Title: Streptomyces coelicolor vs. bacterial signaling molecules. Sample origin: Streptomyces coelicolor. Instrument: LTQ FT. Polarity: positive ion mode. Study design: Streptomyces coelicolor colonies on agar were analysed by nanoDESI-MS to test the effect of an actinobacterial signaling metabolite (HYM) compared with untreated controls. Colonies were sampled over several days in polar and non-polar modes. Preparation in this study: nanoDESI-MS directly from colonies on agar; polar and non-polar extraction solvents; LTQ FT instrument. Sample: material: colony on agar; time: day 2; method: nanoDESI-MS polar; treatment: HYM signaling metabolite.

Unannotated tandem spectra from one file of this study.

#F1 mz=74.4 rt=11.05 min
50.9 27
51.4 17
55.8 100
62.9 12
72.0 32

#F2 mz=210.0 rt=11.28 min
69.9 3
83.9 8
95.9 4
109.9 11
122.9 3
124.9 15
126.0 2
135.9 8
138.0 3
148.0 2
148.9 3
149.9 3
152.9 7
163.1 6
163.9 18
164.9 6
165.9 30
167.0 3
168.0 2
169.0 2
174.0 4
179.1 2
181.0 86
182.0 10
191.0 16
192.0 100
193.0 7
194.1 2

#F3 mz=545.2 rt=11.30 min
365.1 18
385.2 10
397.2 9
398.1 13
399.2 10
413.1 11
415.2 9
416.1 11
425.2 12
427.2 16
429.2 9
430.1 10
447.3 15
448.3 12
484.2 11
485.1 11
487.2 10
500.2 16
501.1 19
508.3 9
509.2 12
514.2 9
526.1 78
527.2 100
528.1 27
534.9 14
535.4 20
536.0 22

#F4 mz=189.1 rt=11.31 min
123.8 8
128.9 3
142.0 8
142.9 4
143.9 11
145.9 100
146.9 12
169.9 8
170.9 10
171.9 4

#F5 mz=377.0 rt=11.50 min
132.0 3
229.1 5
230.0 4
231.1 38
244.2 3
245.0 14
246.9 5
249.1 12
261.0 100
262.0 13
331.1 7
332.0 10
333.2 5
340.1 3
341.1 8
346.1 4
347.2 3
348.0 7
355.8 3
357.4 3
358.2 32
359.1 34
360.1 23
361.0 7
366.4 9
367.0 16
368.1 8
368.7 6

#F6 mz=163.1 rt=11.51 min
59.8 100
94.9 4
101.9 31
102.8 87
116.0 8
117.8 6
119.9 26
120.8 6
132.0 4
133.0 5
133.9 10
134.9 18
136.0 4
144.0 36
144.9 24
145.9 48
147.0 3
150.9 2
153.0 9
154.0 4

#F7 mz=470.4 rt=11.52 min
227.1 7
244.2 7
322.2 12
323.1 10
324.1 21
338.1 8
339.2 10
341.2 9
350.1 15
354.2 14
355.1 15
356.1 10
357.3 8
365.1 14
409.3 10
424.1 7
425.2 16
426.2 20
427.1 20
434.2 17
439.1 9
440.0 9
451.2 80
452.2 100
453.2 31
454.0 7
460.5 41
461.5 21

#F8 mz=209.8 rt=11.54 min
83.9 5
96.0 4
109.9 12
124.9 10
125.9 2
135.9 7
137.9 4
139.0 2
148.0 3
149.9 4
152.9 6
163.0 4
164.0 15
165.0 4
165.9 21
167.0 3
174.0 5
181.0 70
182.0 9
191.0 15
192.0 100
193.1 5
200.0 3

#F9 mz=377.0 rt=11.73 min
129.1 5
229.1 6
230.0 5
230.9 71
245.0 12
247.1 9
248.1 11
249.1 22
261.0 100
262.0 13
263.1 12
278.2 7
279.1 5
281.1 5
288.2 4
317.2 4
319.3 5
331.1 5
332.1 8
346.0 5
348.8 4
358.1 40
359.1 56
360.1 34
361.0 10
367.0 22
367.7 6
368.4 24

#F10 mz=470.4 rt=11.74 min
322.1 10
323.2 8
324.2 17
338.0 7
339.1 10
340.2 11
341.2 11
342.2 9
350.1 9
354.3 10
355.2 12
356.2 12
357.2 13
365.2 10
373.0 6
397.2 6
412.0 9
425.2 12
426.2 15
427.2 19
434.1 17
439.2 10
447.6 8
451.1 66
452.2 100
453.1 27
460.2 20
460.9 36

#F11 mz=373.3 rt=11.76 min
130.0 7
147.0 9
191.9 7
208.0 13
209.0 13
210.2 9
226.2 15
241.0 6
244.0 13
253.2 7
255.1 15
257.0 6
281.9 20
282.6 7
300.2 11
312.2 6
313.2 8
327.2 7
328.1 12
329.1 6
337.1 9
338.0 5
343.1 7
354.1 42
355.1 100
356.2 38
363.2 6
363.9 18

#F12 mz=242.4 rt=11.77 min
112.0 3
128.0 2
129.0 7
151.0 3
151.9 2
152.9 4
180.9 2
185.0 2
195.0 4
196.1 10
197.0 9
198.0 3
209.1 3
211.1 3
212.0 6
213.0 3
215.0 5
223.1 13
224.0 15
225.0 100
226.0 42

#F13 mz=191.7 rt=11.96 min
73.9 3
81.8 12
99.9 13
145.0 6
145.9 3
147.9 3
150.0 45
161.8 3
164.0 87
172.9 10
174.0 100
182.8 7

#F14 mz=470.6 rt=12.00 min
244.2 10
322.0 8
323.1 13
324.2 22
338.1 9
339.0 14
340.2 10
341.1 10
342.2 9
350.1 11
351.2 9
354.2 8
355.2 14
356.2 14
357.1 12
365.2 10
410.1 8
425.2 15
426.2 14
427.2 24
434.2 11
451.2 56
452.2 100
453.2 49
454.2 12
460.2 14
461.0 41
462.0 10

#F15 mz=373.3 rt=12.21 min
118.0 8
190.1 11
191.0 7
192.0 10
193.0 8
208.1 18
209.1 19
210.1 10
226.1 14
242.1 9
244.2 7
255.2 15
257.1 9
281.6 8
282.4 40
283.2 8
313.1 8
314.1 7
327.2 10
328.1 10
342.1 7
343.2 8
354.1 62
355.1 100
356.1 52
357.2 8
363.4 11
364.8 17

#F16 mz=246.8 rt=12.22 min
85.9 5
113.9 4
114.9 7
115.9 6
117.9 42
129.0 8
129.9 5
132.9 13
147.0 12
148.0 23
157.9 4
175.1 4
176.1 5
182.1 5
184.0 5
187.0 3
200.1 8
201.0 27
202.0 8
203.0 5
204.1 5
211.0 16
218.0 12
219.1 21
228.0 31
229.0 100
230.1 13
238.2 4

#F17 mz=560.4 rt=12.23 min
217.0 15
244.0 24
245.0 40
316.2 17
392.3 56
413.2 14
427.1 10
428.2 12
430.2 26
431.2 14
444.1 15
445.1 15
446.2 21
447.2 13
461.2 17
499.2 17
501.1 10
514.2 10
515.2 15
516.2 15
523.1 10
537.5 11
541.2 97
542.2 100
543.3 43
550.0 23
550.6 13
551.2 13

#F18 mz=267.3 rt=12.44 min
129.0 3
136.0 9
177.0 2
203.0 68
204.0 4
210.9 3
220.0 5
221.1 8
222.0 2
236.1 4
237.1 2
248.1 44
249.0 100
250.1 10
257.9 4

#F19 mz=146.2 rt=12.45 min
59.8 4
80.7 4
85.9 5
86.9 12
96.9 4
97.9 5
98.8 4
99.9 12
100.8 2
103.9 15
110.9 3
117.8 19
118.9 7
126.9 7
127.9 38
128.9 30
129.9 100
133.5 3
134.4 4

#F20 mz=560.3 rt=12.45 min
244.2 12
245.1 21
379.1 10
392.2 27
397.2 9
413.0 12
428.2 13
430.2 26
431.2 18
442.4 9
444.3 12
445.2 16
446.3 18
460.1 9
461.3 13
462.2 8
469.1 8
499.2 16
500.2 9
515.2 19
516.2 14
541.2 100
542.2 86
543.2 36
544.3 9
549.8 20
550.4 15
551.1 20

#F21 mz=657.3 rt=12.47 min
336.2 6
362.2 3
449.3 7
510.4 3
538.3 7
556.3 100
557.2 27
595.3 49
596.3 18
613.3 22
614.5 5
638.3 6
639.3 74
640.3 20

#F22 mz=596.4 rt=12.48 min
274.1 75
275.2 11
316.2 5
344.0 5
387.3 100
388.3 19
397.3 5
413.4 3
441.1 8
484.4 10
510.4 10
511.3 2
538.3 3
551.5 3
567.4 3
577.4 4
578.5 2

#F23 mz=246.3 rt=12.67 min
85.9 10
114.9 10
119.9 58
121.0 7
129.0 14
129.9 8
133.0 10
147.0 16
147.9 32
156.0 8
175.0 9
181.0 83
182.0 7
184.9 23
199.0 11
200.0 20
201.0 18
202.0 7
203.1 9
210.1 7
211.0 10
217.1 100
218.1 14
219.0 24
227.0 91
228.0 80
229.0 69
230.0 7

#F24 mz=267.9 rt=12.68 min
135.9 50
202.9 84
204.0 10
209.1 2
210.9 6
221.0 6
222.1 4
223.0 2
237.1 3
239.2 4
240.1 2
249.1 100
250.1 31
251.1 4
258.3 5

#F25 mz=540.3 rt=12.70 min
392.1 6
393.0 7
408.2 7
410.2 16
411.1 13
423.2 6
424.2 27
425.3 12
426.3 12
439.1 8
440.3 8
477.2 8
479.2 7
480.3 12
481.2 14
494.2 6
495.2 24
496.2 17
497.2 6
509.2 11
511.2 9
517.3 6
521.1 100
522.1 87
523.3 28
529.7 23
530.6 26
531.5 6

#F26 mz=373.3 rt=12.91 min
129.0 12
147.1 8
192.0 13
208.2 14
209.2 14
210.1 11
226.2 12
229.2 9
244.1 10
253.2 12
254.3 9
255.0 24
257.1 12
259.2 9
260.1 8
282.0 24
282.6 10
283.2 9
300.1 13
327.1 10
328.2 21
329.2 12
330.2 8
343.1 9
354.1 59
355.2 100
356.2 46
364.0 24

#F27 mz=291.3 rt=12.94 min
175.1 2
200.0 100
200.6 12
245.0 3
272.1 11
273.1 8
274.1 3
281.0 20
281.6 4

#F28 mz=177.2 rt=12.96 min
59.8 13
60.8 6
83.8 8
104.9 6
114.9 2
115.9 6
116.9 10
130.0 12
131.0 12
132.8 3
133.9 12
140.0 2
147.9 30
148.9 12
157.9 59
158.9 100
159.9 10

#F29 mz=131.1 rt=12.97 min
57.9 4
59.8 9
61.0 4
63.1 3
69.8 34
70.9 24
71.8 8
72.8 2
74.0 4
84.0 12
84.9 10
85.9 5
87.9 5
102.0 3
112.0 100
113.0 17
114.0 3

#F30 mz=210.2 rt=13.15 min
69.8 3
83.9 3
95.9 3
109.9 15
123.9 3
124.9 5
135.9 6
137.9 3
150.0 3
152.9 4
163.0 2
164.0 11
165.0 4
165.9 18
166.9 2
168.9 2
174.1 4
181.0 46
182.0 8
183.0 5
191.0 7
192.0 100
193.0 10
194.0 3
200.6 2
